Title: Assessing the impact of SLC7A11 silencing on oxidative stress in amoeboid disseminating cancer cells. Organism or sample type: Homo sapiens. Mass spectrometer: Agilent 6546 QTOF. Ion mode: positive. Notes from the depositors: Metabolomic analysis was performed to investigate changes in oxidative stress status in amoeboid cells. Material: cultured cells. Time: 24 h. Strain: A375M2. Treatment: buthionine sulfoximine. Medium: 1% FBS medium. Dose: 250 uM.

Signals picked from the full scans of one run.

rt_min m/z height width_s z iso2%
0.13 1054.818 4.6e3 8 - -
0.15 1084.314 4.4e3 7 - -
0.15 693.476 4.2e3 6 - -
0.18 1085.288 4.2e3 7 1 -
0.20 1084.641 5.2e3 6 1 -
0.20 1085.267 4.5e3 8 - -
0.22 1085.716 5.4e3 10 - -
0.22 1085.345 5.2e3 6 1 -
0.23 1088.837 4.7e3 9 - -
0.25 567.365 1.8e4 7 - -
0.25 777.566 1.1e4 7 1 -
0.25 554.070 4.2e3 11 - -
0.27 733.542 6.1e3 6 - -
0.27 772.609 5.2e3 10 - -
0.28 432.278 1.7e4 4 - -
0.28 101.106 1.5e4 5 - -
0.28 562.447 1.1e4 3 - -
0.28 353.341 1.1e4 20 - -
0.28 202.179 9.1e3 4 - -
0.28 327.199 8.9e3 5 - -
0.28 283.173 6.9e3 6 - -
0.30 288.920 2.3e4 4 - -
0.30 388.251 1.6e4 5 - -
0.30 476.303 1.5e4 4 - -
0.30 350.890 1.5e4 7 - -
0.30 134.099 1.2e4 6 - -
0.30 396.258 1.2e4 4 - -
0.30 418.877 1.1e4 3 - -
0.30 217.103 9.1e3 7 - -
0.30 564.355 7.9e3 4 - -
0.30 486.863 7.4e3 5 - -
0.30 334.913 7.1e3 4 - -
0.30 465.315 6.6e3 4 - -
0.30 311.311 6.3e3 18 - -
0.30 616.820 4.4e3 6 - -
0.32 271.211 1.3e4 4 - -
0.32 480.848 6.8e3 8 - -
0.33 282.903 1.8e4 11 - -
0.33 474.830 1.6e4 4 - -
0.33 328.896 1.4e4 5 - -
0.33 458.853 9.6e3 4 - -
0.33 493.014 9.3e3 4 - -
0.33 396.884 9.0e3 5 - -
0.33 266.926 8.6e3 6 - -
0.33 125.985 6.2e3 8 - -
0.33 588.810 4.5e3 3 - -
0.33 312.919 4.4e3 3 - -
0.33 615.356 4.2e3 6 - -
0.35 143.996 1.9e4 8 - -
0.35 214.926 1.4e4 6 - -
0.35 128.019 1.2e4 10 - -
0.35 300.336 1.2e4 11 1 -
0.35 162.973 1.1e4 4 - -
0.35 355.366 1.1e4 6 1 -
0.35 215.920 6.2e3 10 - -
0.35 170.927 5.9e3 6 - -
0.35 182.961 4.8e3 8 - -
0.35 232.889 4.6e3 6 - -
0.37 140.001 1.6e4 8 - -
0.37 186.006 1.4e4 9 - -
0.38 105.953 7.5e3 12 - -
0.38 322.345 5.2e3 9 - -
0.38 100.956 5.0e3 9 - -
0.38 126.967 4.6e3 13 - -
0.42 174.195 1.3e4 11 - -
0.42 174.877 7.8e3 14 - -
0.42 301.283 5.6e3 4 - -
0.43 328.269 1.0e4 10 - -
0.43 168.912 5.2e3 11 - -
0.45 103.955 1.5e4 13 - -
0.45 282.891 1.1e4 14 1 -
0.45 252.864 9.2e3 12 - -
0.45 129.138 5.2e3 10 - -
0.45 112.111 5.1e3 11 - -
0.45 388.837 4.5e3 9 - -
0.45 326.867 4.3e3 10 - -
0.45 160.923 4.3e3 9 - -
0.47 304.885 8.5e3 12 - -
0.47 320.850 8.0e3 12 - -
0.47 518.793 4.8e3 7 - -
0.47 120.935 4.5e3 5 - -
0.48 117.930 1.6e4 14 - -
0.48 126.936 1.5e4 15 - -
0.48 258.881 6.4e3 13 - -
0.48 233.890 6.4e3 12 - -
0.48 456.823 6.0e3 9 - -
0.50 218.888 9.8e3 13 - -
0.50 236.909 5.2e3 18 - -
0.50 512.778 4.8e3 12 - -
0.52 450.808 1.1e4 13 - -
0.52 118.946 8.2e3 18 - -
0.52 288.840 4.7e3 5 - -
0.53 255.943 9.8e3 14 - -
0.53 456.825 6.2e3 14 - -
0.53 242.916 5.6e3 14 - -
0.53 642.736 5.4e3 12 - -
0.53 648.746 5.3e3 8 - -
0.53 628.746 4.5e3 15 - -
0.55 434.843 1.3e4 15 - -
0.55 626.769 8.4e3 12 - -
0.55 802.730 5.8e3 16 - -
0.55 216.921 5.3e3 13 - -
0.55 311.311 4.5e3 17 - -
0.55 257.976 4.5e3 22 - -
0.55 226.897 4.4e3 8 - -
0.57 632.784 6.0e3 13 - -
0.57 634.762 4.5e3 12 - -
0.58 196.916 1.3e4 24 - -
0.60 410.816 7.1e3 18 - -
0.60 648.754 5.4e3 10 - -
0.60 824.715 4.8e3 13 - -
0.60 418.868 4.8e3 11 - -
0.60 810.722 4.5e3 10 - -
0.60 550.879 4.3e3 5 - -
0.62 302.891 9.1e3 19 - -
0.62 105.953 7.6e3 32 - -
0.62 218.909 7.0e3 22 - -
0.62 226.895 5.2e3 14 - -
0.62 436.821 4.7e3 17 - -
0.62 510.824 4.1e3 15 - -
0.63 306.889 5.4e3 17 - -
0.63 632.790 5.2e3 14 - -
0.63 772.784 4.8e3 6 - -
0.63 810.731 4.7e3 12 - -
0.63 804.709 4.5e3 15 - -
0.65 612.782 1.1e4 12 - -
0.65 980.673 5.1e3 11 - -
0.65 772.760 4.1e3 8 - -
0.67 207.923 1.1e4 13 - -
0.67 788.744 9.2e3 18 - -
0.67 396.828 6.7e3 28 - -
0.67 618.799 5.0e3 13 - -
0.68 414.839 2.3e4 24 - -
0.68 420.855 1.1e4 15 - -
0.68 198.917 8.8e3 25 - -
0.68 596.816 8.8e3 16 - -
0.68 314.877 7.2e3 14 - -
0.68 532.435 6.4e3 7 - -
0.68 986.688 5.3e3 14 - -
0.68 214.252 5.0e3 8 - -
0.68 502.820 4.7e3 18 - -
0.70 402.859 6.0e3 16 - -
0.72 124.086 2.4e4 28 1 -
0.72 531.405 1.7e4 25 1 15
0.72 772.778 6.7e3 39 - -
0.72 594.844 5.4e3 9 - -
0.72 380.862 4.5e3 22 - -
0.72 950.713 4.3e3 12 - -
0.72 946.771 4.1e3 13 - -
0.73 574.835 2.3e4 44 - -
0.73 766.764 1.8e4 43 - -
0.73 358.881 1.6e4 41 - -
0.73 752.775 7.1e3 23 - -
0.73 466.326 5.5e3 21 - -
0.73 295.904 5.4e3 26 - -
0.73 554.857 4.4e3 31 - -
0.73 252.143 4.1e3 62 - -
0.75 750.797 1.7e4 37 - -
0.75 126.054 1.4e4 55 - -
0.75 964.706 7.5e3 15 - -
0.75 340.870 6.8e3 22 - -
0.75 1124.699 5.8e3 12 - -
0.75 770.798 5.5e3 10 - -
0.75 964.721 4.6e3 20 - -
0.75 1116.727 4.5e3 13 - -
0.75 786.776 4.1e3 7 - -
0.77 590.802 2.1e4 46 - -
0.77 926.762 1.4e4 30 - -
0.77 942.728 1.2e4 36 - -
0.77 948.741 7.3e3 37 - -
0.77 928.737 4.9e3 20 - -
0.77 1104.703 4.5e3 20 - -
0.77 490.838 4.5e3 20 - -
0.77 948.762 4.2e3 7 - -
0.78 103.955 1.6e4 41 - -
0.78 1118.690 1.1e4 25 - -
0.78 1294.654 6.1e3 31 - -
0.78 1140.666 6.0e3 15 - -
0.78 1124.721 4.2e3 24 - -
0.80 1080.743 1.7e4 22 - -
0.80 940.744 9.6e3 11 - -
0.80 1094.732 9.4e3 35 - -
0.80 1300.653 5.0e3 14 - -
0.80 928.747 4.6e3 18 - -
0.80 378.896 4.5e3 15 - -
0.82 1102.722 1.1e4 27 - -
0.82 704.859 6.6e3 25 - -
0.82 923.005 6.4e3 18 - -
0.82 110.939 5.3e3 33 - -
0.82 1492.597 4.3e3 31 - -
0.83 904.780 1.8e4 23 1 10
0.83 1100.743 8.5e3 9 - -
0.83 1316.631 6.2e3 31 - -
0.83 1468.649 4.3e3 43 - -
0.83 377.895 4.3e3 27 - -
0.85 902.801 1.2e4 35 - -
0.85 1278.685 6.7e3 23 - -
0.85 880.822 5.5e3 27 - -
0.85 1109.696 4.7e3 21 - -
0.85 553.857 4.6e3 32 - -
0.85 766.793 4.2e3 16 - -
0.87 528.896 1.1e4 28 - -
0.87 392.883 5.9e3 77 - -
0.87 490.841 5.5e3 42 - -
0.87 1492.581 5.2e3 18 - -
0.87 1490.613 4.5e3 35 - -
0.87 338.881 4.3e3 45 - -
0.88 742.806 2.3e4 38 1 9
0.88 408.852 4.9e3 17 - -
0.88 1056.781 4.1e3 24 - -
0.90 581.808 1.3e4 41 - -
0.90 1078.764 1.0e4 32 - -
0.90 375.904 8.5e3 64 - -
0.90 1140.670 5.0e3 41 - -
0.90 779.749 4.7e3 35 - -
0.90 1270.692 4.6e3 29 - -
0.90 1298.685 4.5e3 24 - -
0.90 1314.645 4.4e3 17 - -
0.90 757.769 4.2e3 32 - -
0.92 726.838 1.6e4 37 - -
0.92 748.820 1.5e4 50 - -
0.92 100.075 1.2e4 53 - -
0.92 405.845 1.2e4 66 - -
0.92 1292.673 7.7e3 37 - -
0.92 1124.701 5.6e3 27 - -
0.92 1278.699 5.0e3 30 - -
0.92 1300.666 4.8e3 30 - -
0.92 1078.788 4.5e3 10 - -
0.93 924.783 1.4e4 36 - -
0.93 394.872 7.2e3 70 - -
0.93 160.964 6.4e3 22 - -
0.93 391.884 6.4e3 68 - -
0.93 1254.727 6.1e3 33 - -
0.93 1314.654 5.6e3 49 - -
0.93 567.846 5.3e3 21 - -
0.93 1100.769 5.3e3 7 - -
0.93 1452.668 4.7e3 22 - -
0.93 551.868 4.6e3 46 - -
0.95 177.974 6.9e3 35 - -
0.95 1276.707 6.4e3 36 - -
0.95 146.972 5.7e3 56 - -
0.95 1132.677 5.6e3 46 - -
0.95 1468.633 5.3e3 32 - -
0.95 1122.737 5.1e3 8 - -
0.95 114.091 4.8e3 33 - -
0.95 1430.687 4.3e3 25 - -
0.97 178.974 6.3e3 40 - -
0.97 1124.712 4.9e3 25 - -
0.97 109.004 4.7e3 30 - -
0.98 918.769 1.4e4 35 - -
0.98 1116.710 1.0e4 45 - -
0.98 1100.745 8.4e3 32 1 -
1.00 372.870 2.1e4 93 - -
1.02 940.748 1.4e4 53 - -
1.02 1154.661 4.1e3 41 - -
1.05 414.848 7.6e3 9 - -
1.05 603.793 5.7e3 14 - -
1.05 568.846 5.4e3 43 - -
1.05 220.943 5.2e3 11 - -
1.05 567.847 4.7e3 25 - -
1.07 1138.690 6.3e3 57 - -
1.07 1308.653 4.1e3 9 - -
1.08 603.787 5.8e3 71 - -
1.08 398.888 4.1e3 19 - -
1.12 214.927 1.4e4 17 - -
1.12 946.775 6.1e3 17 - -
1.12 942.746 5.5e3 38 - -
1.12 964.706 4.8e3 52 - -
1.13 572.858 1.6e4 64 - -
1.13 159.963 6.5e3 39 - -
1.13 1122.725 5.3e3 41 - -
1.13 766.783 4.8e3 34 - -
1.17 956.715 9.1e3 54 - -
1.18 946.763 6.5e3 55 - -
1.18 619.753 4.6e3 52 - -
1.20 770.802 7.3e3 68 - -
1.23 764.786 1.8e4 63 - -
1.25 396.895 2.1e4 75 - -
1.25 196.916 1.3e4 27 - -
1.25 786.767 1.0e4 69 - -
1.25 962.739 6.8e3 19 - -
1.30 594.839 9.9e3 64 - -
1.30 962.728 7.6e3 74 - -
1.32 354.859 4.6e3 45 - -
1.32 1160.670 4.2e3 43 - -
1.33 356.892 8.9e3 71 - -
1.33 419.085 8.6e3 35 - -
1.37 922.999 6.2e3 10 - -
1.38 198.962 1.0e4 35 - -
1.40 780.753 9.3e3 87 - -
1.40 1154.657 4.6e3 13 - -
1.40 394.878 4.2e3 9 - -
1.42 136.930 1.0e4 114 - -
1.43 507.999 8.1e3 33 - -
1.43 984.710 5.1e3 42 - -
1.48 610.805 1.4e4 103 - -
1.48 604.790 1.3e4 106 - -
1.50 121.058 5.1e3 104 - -
1.50 946.774 4.2e3 19 - -
1.52 136.061 9.5e3 56 - -
1.52 398.886 4.7e3 21 - -
1.53 427.826 6.2e3 95 - -
1.53 978.693 5.0e3 42 - -
1.53 902.805 4.3e3 12 - -
1.53 619.756 4.2e3 59 - -
1.57 788.743 4.8e3 49 - -
1.57 443.791 4.3e3 49 - -
1.58 616.822 4.6e3 64 - -
1.58 962.747 4.3e3 12 - -
1.60 418.877 1.1e4 102 - -
1.60 750.803 5.1e3 16 - -
1.60 413.847 4.2e3 36 - -
1.60 830.728 4.1e3 66 - -
1.62 1000.670 4.3e3 21 - -
1.63 802.731 7.0e3 87 - -
1.67 396.885 1.2e4 9 1 -
1.67 1000.680 4.7e3 31 - -
1.68 824.715 5.3e3 19 - -
1.72 201.101 9.6e3 67 - -
1.72 808.747 5.9e3 94 - -
1.72 122.053 4.9e3 53 - -
1.73 394.850 6.9e3 107 - -
1.73 742.811 5.4e3 6 - -
1.73 218.948 5.0e3 68 - -
1.77 984.713 4.6e3 36 - -
1.77 978.696 4.4e3 40 - -
1.78 550.879 5.9e3 39 - -
1.80 196.916 1.4e4 77 - -
1.80 786.777 6.3e3 9 - -
1.80 220.944 5.8e3 36 - -
1.83 123.055 4.3e3 76 - -
1.85 233.891 4.3e3 12 - -
1.88 440.860 6.7e3 80 - -
1.88 314.878 6.1e3 76 - -
1.88 824.714 5.2e3 58 - -
1.92 406.852 1.3e4 68 - -
1.92 118.927 8.4e3 115 - -
1.95 802.739 5.1e3 13 - -
1.98 236.909 5.2e3 17 - -
2.02 434.844 1.8e4 85 - -
2.02 212.879 1.3e4 63 - -
2.02 626.771 9.2e3 80 - -
2.02 612.782 5.2e3 98 - -
2.02 252.870 5.1e3 22 - -
2.02 620.765 4.9e3 25 - -
2.03 200.928 1.9e4 117 - -
2.03 198.962 6.6e3 19 - -
2.05 444.799 1.0e4 62 - -
2.08 202.924 1.8e4 104 - -
2.08 374.915 1.0e4 44 - -
2.08 380.869 5.5e3 17 - -
2.10 230.889 1.9e4 63 - -
2.10 394.839 4.3e3 9 - -
2.12 788.754 4.3e3 26 - -
2.13 766.762 4.3e3 12 - -
2.13 321.872 4.1e3 30 - -
2.15 152.907 4.4e3 78 - -
2.17 572.860 5.4e3 20 - -
2.17 808.753 4.2e3 9 - -
2.18 236.909 5.7e3 9 - -
2.18 654.769 5.5e3 66 - -
2.20 786.767 5.9e3 38 - -
2.20 440.851 4.6e3 9 - -
2.22 764.778 4.8e3 5 - -
2.22 252.871 4.7e3 36 - -
2.22 306.888 4.4e3 33 - -
2.22 326.867 4.4e3 42 - -
2.22 178.897 4.2e3 68 - -
2.23 286.913 4.8e3 45 - -
2.25 410.817 8.7e3 82 - -
2.25 224.905 4.9e3 70 - -
2.27 134.922 4.8e3 36 - -
2.28 176.979 8.7e3 8 - -
2.28 396.885 8.5e3 11 - -
2.28 271.916 7.8e3 63 - -
2.30 572.854 5.3e3 33 - -
2.30 824.724 4.6e3 12 - -
2.30 391.886 4.3e3 19 - -
2.30 198.911 4.1e3 5 - -
2.32 456.826 8.8e3 66 - -
2.32 648.752 6.2e3 68 - -
2.32 252.865 5.0e3 13 - -
2.33 304.887 5.4e3 14 - -
2.33 340.845 4.4e3 34 - -
2.33 216.921 4.2e3 69 - -
2.35 380.869 5.2e3 25 - -
2.38 200.900 5.3e3 110 - -
2.38 218.948 5.1e3 43 - -
2.40 642.745 4.4e3 12 - -
2.42 414.852 5.4e3 9 - -
2.42 648.758 4.6e3 20 - -
2.42 356.883 4.4e3 20 - -
2.42 320.851 4.3e3 35 - -
2.45 218.889 1.0e4 73 - -
2.45 321.872 6.1e3 30 - -
2.47 450.810 1.1e4 62 - -
2.47 242.916 9.5e3 66 - -
2.47 258.881 7.6e3 54 - -
2.47 405.846 6.2e3 34 - -
2.49 632.787 8.2e3 80 - -
